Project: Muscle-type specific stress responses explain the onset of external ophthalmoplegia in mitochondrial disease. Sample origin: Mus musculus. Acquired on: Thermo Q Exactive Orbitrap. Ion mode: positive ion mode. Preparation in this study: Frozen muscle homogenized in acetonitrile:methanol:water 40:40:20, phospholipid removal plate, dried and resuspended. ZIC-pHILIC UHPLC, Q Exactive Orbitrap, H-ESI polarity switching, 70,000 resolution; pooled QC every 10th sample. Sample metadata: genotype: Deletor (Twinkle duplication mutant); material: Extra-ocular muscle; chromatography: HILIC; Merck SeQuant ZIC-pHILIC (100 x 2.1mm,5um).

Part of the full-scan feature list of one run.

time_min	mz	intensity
21.06	74.099	9.2e4
21.06	118.091	8.4e4
21.08	114.066	1.4e6
21.08	137.984	8.2e4
21.10	212.086	1.2e5
21.12	143.154	8.9e4
21.16	372.066	2.8e5
21.16	374.063	2.5e5
21.16	98.984	1.7e5
21.16	346.032	1.6e5
21.16	344.035	1.6e5
21.16	332.999	8.5e4
21.16	245.175	8.3e4
21.18	328.011	2.5e5
21.20	69.045	3.2e5
21.20	251.000	3.1e5
21.20	252.997	2.1e5
21.20	115.123	2.0e5
21.20	111.092	1.5e5
21.24	391.284	4.1e5
21.24	436.342	1.7e5
21.24	286.958	9.5e4
21.24	376.060	8.1e4
21.26	149.023	5.7e5
21.26	279.159	4.3e5
21.26	288.253	2.1e5
21.26	177.055	2.0e5
21.26	223.096	1.5e5
21.26	174.992	1.2e5
21.26	163.075	1.2e5
21.26	284.961	9.8e4
21.26	416.373	9.5e4
21.28	419.315	5.3e5
21.28	464.373	2.6e5
21.28	227.200	8.5e4
21.30	228.232	2.7e5
21.30	113.107	2.5e5
21.30	516.426	1.4e5
21.32	383.399	1.1e5
21.32	200.201	1.1e5
21.32	184.181	1.0e5
21.32	680.480	9.9e4
21.32	282.279	9.4e4
21.34	420.319	1.5e5
21.34	220.170	9.5e4
21.36	338.342	1.1e6
21.36	327.078	1.4e5
21.38	366.373	1.3e5
21.38	544.457	1.2e5
21.38	214.126	1.1e5
21.40	256.263	1.8e5
21.44	226.123	2.0e5
21.44	122.096	1.1e5
21.44	188.958	9.0e4
21.44	190.957	8.1e4
21.46	404.187	2.2e5
21.46	548.504	8.7e4
21.46	144.138	8.6e4
21.48	225.196	8.6e4
21.50	198.185	8.8e5
21.50	163.123	1.0e5
21.58	222.103	3.0e5
21.58	264.124	1.4e5
21.62	83.060	1.9e6
21.62	104.071	1.4e6
21.62	158.096	5.9e5
21.64	74.098	1.1e5
21.70	160.112	9.4e4
21.72	202.180	8.7e5
21.72	233.111	2.8e5
21.72	213.102	1.6e5
21.80	114.066	1.8e6
21.80	104.071	1.6e6
21.86	198.128	2.1e5
21.94	114.066	1.5e6
22.00	193.002	8.7e4
22.02	300.992	2.4e5
22.02	288.150	1.2e5
22.14	82.053	8.0e5
22.22	104.071	1.3e6
22.38	114.066	1.7e6
22.38	104.071	1.3e6
22.40	132.077	1.9e5
22.48	82.053	1.1e6
22.50	114.066	1.9e6
22.50	104.071	1.5e6
22.56	82.053	9.4e5
22.64	104.071	1.2e6
22.64	82.053	1.1e6
22.80	82.053	1.1e6
22.90	82.053	1.1e6
23.08	104.071	1.1e6
23.10	114.066	1.4e6
23.28	82.053	1.2e6
23.38	114.066	1.5e6
23.40	104.071	1.2e6
23.62	104.071	1.3e6
23.72	104.071	1.3e6
23.74	132.077	1.6e5
